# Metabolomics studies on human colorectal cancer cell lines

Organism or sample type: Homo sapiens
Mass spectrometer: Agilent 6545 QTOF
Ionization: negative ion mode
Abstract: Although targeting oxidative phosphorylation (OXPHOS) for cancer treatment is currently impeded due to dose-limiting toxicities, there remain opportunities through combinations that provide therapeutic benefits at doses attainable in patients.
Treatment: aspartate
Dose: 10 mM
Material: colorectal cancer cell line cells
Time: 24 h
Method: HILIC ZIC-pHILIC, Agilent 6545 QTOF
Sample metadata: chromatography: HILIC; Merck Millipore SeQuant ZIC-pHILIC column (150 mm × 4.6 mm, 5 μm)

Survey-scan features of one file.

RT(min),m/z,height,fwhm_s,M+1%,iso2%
15.76,171.832,3.8e3,36,-,-
15.76,164.050,3.3e3,24,-,-
15.76,652.084,3.1e3,24,56,-
15.76,694.150,2.7e3,5,-,-
15.76,71.061,2.6e3,14,-,-
15.77,520.043,7.4e3,8,28,-
15.77,450.028,6.6e3,18,22,-
15.77,134.893,5.2e3,10,-,-
15.77,191.016,3.8e3,93,-,-
15.77,773.056,3.6e3,14,-,-
15.77,314.904,2.8e3,26,-,-
15.77,753.080,2.4e3,13,-,-
15.78,406.020,8.6e3,14,19,-
15.78,132.882,8.5e3,23,-,-
15.78,344.040,7.9e3,26,-,-
15.78,342.024,7.4e3,26,-,-
15.78,325.183,7.0e3,25,-,-
15.78,372.052,6.4e3,17,-,-
15.78,330.917,4.5e3,21,-,-
15.78,199.821,3.6e3,18,-,-
15.78,579.985,2.9e3,15,-,-
15.78,528.033,2.4e3,19,-,-
15.78,305.065,2.3e3,16,-,-
15.79,134.880,8.4e3,14,-,-
15.79,597.996,4.0e3,14,-,-
15.79,311.188,3.9e3,26,-,-
15.79,211.000,3.7e3,20,-,-
15.79,332.858,2.7e3,24,-,-
15.80,78.960,1.0e4,15,-,-
15.80,134.047,6.2e3,20,-,-
15.80,339.199,4.5e3,24,-,-
15.80,244.985,3.2e3,86,-,-
15.80,338.971,3.1e3,26,-,-
15.80,331.000,2.8e3,18,-,-
15.80,504.010,2.7e3,11,-,-
15.80,817.140,2.6e3,26,59,-
15.80,174.957,2.6e3,5,-,-
15.80,701.102,2.5e3,16,-,-
15.80,517.062,2.5e3,20,-,-
15.80,608.100,2.4e3,45,81,-
15.80,224.020,2.4e3,18,-,-
15.81,171.012,4.8e3,50,-,-
15.81,252.883,4.2e3,21,-,-
15.81,288.994,3.9e3,26,-,-
15.81,134.061,3.5e3,22,-,-
15.81,716.101,2.8e3,18,-,-
15.82,277.049,3.8e3,25,-,-
15.82,534.152,3.1e3,12,-,-
15.82,425.994,3.0e3,20,-,-
15.82,451.075,2.6e3,39,-,-
15.83,528.004,3.4e3,20,-,-
15.83,353.100,3.3e3,28,-,-
15.85,375.140,3.5e3,13,-,-
15.85,169.850,2.7e3,32,-,-
15.86,368.042,1.1e4,22,-,-
15.86,363.022,4.2e3,17,-,-
15.86,394.997,3.9e3,10,-,-
15.86,233.038,3.9e3,20,-,-
15.86,717.101,2.9e3,14,-,-
15.86,371.052,2.9e3,14,-,-
15.86,154.052,2.8e3,47,-,-
15.86,526.068,2.8e3,12,-,-
15.86,285.064,2.7e3,18,-,-
15.87,444.994,2.9e3,13,-,-
15.87,251.029,2.5e3,13,-,-
15.87,292.066,2.5e3,20,-,-
15.88,190.031,9.0e3,576,-,-
15.88,290.068,8.2e3,17,-,-
15.88,273.054,2.7e3,20,-,-
15.89,269.015,6.5e3,13,-,-
15.89,213.087,4.3e3,20,-,-
15.89,255.821,4.0e3,25,-,-
15.89,1009.158,3.6e3,12,48,-
15.89,1031.141,3.2e3,12,-,-
15.90,377.155,4.9e3,14,-,-
15.90,168.059,4.2e3,16,-,-
15.90,139.015,3.0e3,64,-,-
15.90,268.010,2.9e3,39,-,-
15.91,369.063,1.1e4,14,-,-
15.91,168.043,8.7e3,20,-,-
15.91,383.197,8.1e3,14,-,-
15.91,267.017,5.6e3,15,-,-
15.91,267.036,3.5e3,14,-,-
15.91,329.116,3.2e3,127,-,-
15.91,516.566,2.6e3,54,-,-
15.92,382.179,4.8e3,14,-,-
15.92,436.109,3.5e3,8,-,-
15.92,213.106,2.5e3,18,-,-
15.92,616.061,2.5e3,82,-,-
15.92,259.933,2.5e3,15,-,-
15.94,222.064,7.2e3,17,-,-
15.94,698.076,6.1e3,13,37,46
15.94,222.083,4.0e3,15,-,-
15.94,390.018,2.8e3,32,-,-
15.94,350.887,2.7e3,43,-,-
15.95,326.031,6.5e3,46,-,-
15.95,285.045,5.0e3,19,-,-
15.95,281.002,3.2e3,24,-,-
15.95,447.018,2.4e3,18,-,-
15.96,325.539,2.5e3,31,-,-
15.97,576.028,4.6e3,15,-,-
15.97,287.931,3.1e3,25,-,-
15.97,361.088,2.7e3,24,-,-
15.98,219.045,9.6e3,17,-,-
15.98,211.931,4.3e3,18,-,-
15.98,125.899,3.5e3,45,-,-
15.98,578.022,2.4e3,16,-,-
15.99,219.064,4.7e3,18,-,-
15.99,720.058,4.2e3,14,32,58
16.00,202.017,4.5e3,14,-,-
16.00,142.051,3.1e3,18,-,-
16.00,289.908,2.8e3,23,-,-
16.00,544.990,2.7e3,6,-,-
16.00,224.065,2.7e3,20,-,-
16.00,307.134,2.6e3,18,-,-
16.00,202.034,2.4e3,18,-,-
16.01,282.063,4.5e3,28,-,-
16.01,175.061,3.5e3,31,-,-
16.01,212.930,3.3e3,43,-,-
16.01,120.013,2.3e3,16,-,-
16.03,287.911,6.4e3,23,-,-
16.03,724.074,4.8e3,15,-,-
16.04,220.045,6.6e3,19,-,-
16.04,307.113,5.9e3,18,-,-
16.04,170.046,5.9e3,18,-,-
16.04,233.942,3.5e3,28,-,-
16.04,123.902,3.5e3,22,-,-
16.04,685.085,2.4e3,16,-,-
16.04,186.088,2.4e3,21,-,-
16.05,288.927,7.8e3,22,-,-
16.05,292.072,2.4e3,13,-,-
16.07,562.034,6.6e3,16,-,-
16.07,231.003,3.0e3,3,-,-
16.07,170.062,2.8e3,18,-,-
16.07,86.024,2.7e3,5,-,-
16.08,234.923,5.4e3,28,-,-
16.08,326.050,3.8e3,37,-,-
16.08,746.055,2.7e3,16,-,-
16.09,684.081,8.4e3,14,-,-
16.09,364.888,3.7e3,22,-,-
16.14,181.028,1.1e4,17,-,-
16.14,919.201,3.0e3,13,34,-
16.15,233.924,7.2e3,31,-,-
16.15,430.972,3.1e3,128,-,-
16.16,444.994,3.1e3,10,-,-
16.16,214.914,3.1e3,29,-,-
16.17,235.953,3.8e3,15,-,-
16.17,411.089,3.1e3,20,-,-
16.17,223.170,2.8e3,48,-,-
16.18,181.071,8.4e3,22,-,-
16.18,218.084,6.1e3,18,-,-
16.18,181.044,5.5e3,15,-,-
16.18,292.911,4.4e3,15,-,-
16.18,181.088,4.4e3,25,-,-
16.18,471.940,2.8e3,51,-,-
16.18,310.922,2.7e3,20,-,-
16.18,196.903,2.6e3,58,-,-
16.20,313.930,1.0e4,15,-,-
16.20,292.891,8.2e3,14,-,-
16.20,172.015,3.4e3,16,-,-
16.20,1006.999,2.4e3,44,-,-
16.21,174.955,9.7e3,16,-,-
16.21,136.951,8.0e3,18,-,-
16.21,155.947,7.1e3,14,-,-
16.21,157.036,6.2e3,16,-,-
16.21,174.972,5.2e3,15,-,-
16.21,310.901,5.0e3,22,30,-
16.21,193.005,3.7e3,17,-,-
16.21,155.962,3.7e3,16,-,-
16.21,331.000,3.4e3,22,-,-
16.21,344.999,2.9e3,56,-,-
16.21,319.120,2.8e3,17,-,-
16.21,111.004,2.6e3,7,-,-
16.22,174.958,1.0e4,16,-,-
16.22,78.959,7.9e3,20,-,-
16.22,197.022,7.4e3,15,-,-
16.22,125.001,4.9e3,16,-,-
16.22,394.998,4.1e3,45,-,-
16.22,282.088,4.0e3,28,-,-
16.22,152.996,3.2e3,12,-,-
16.22,188.939,2.7e3,20,-,-
16.22,132.924,2.7e3,23,-,-
16.22,408.066,2.5e3,24,-,-
16.23,256.095,8.8e3,18,-,-
16.23,156.946,5.7e3,14,-,-
16.23,195.067,5.4e3,38,-,-
16.23,125.015,3.0e3,16,-,-
16.24,173.973,7.6e3,16,-,-
16.24,192.988,6.7e3,16,-,-
16.24,360.069,4.4e3,19,-,-
16.24,313.951,4.2e3,18,-,-
16.24,1047.904,3.5e3,20,-,-
16.24,340.079,3.2e3,14,-,-
16.24,145.050,2.6e3,20,-,-
16.24,214.969,2.4e3,16,-,-
16.25,339.923,7.6e3,57,-,-
16.25,241.071,3.8e3,16,-,-
16.25,226.048,3.6e3,18,-,-
16.26,95.992,5.4e3,69,-,-
16.26,281.001,3.9e3,18,-,-
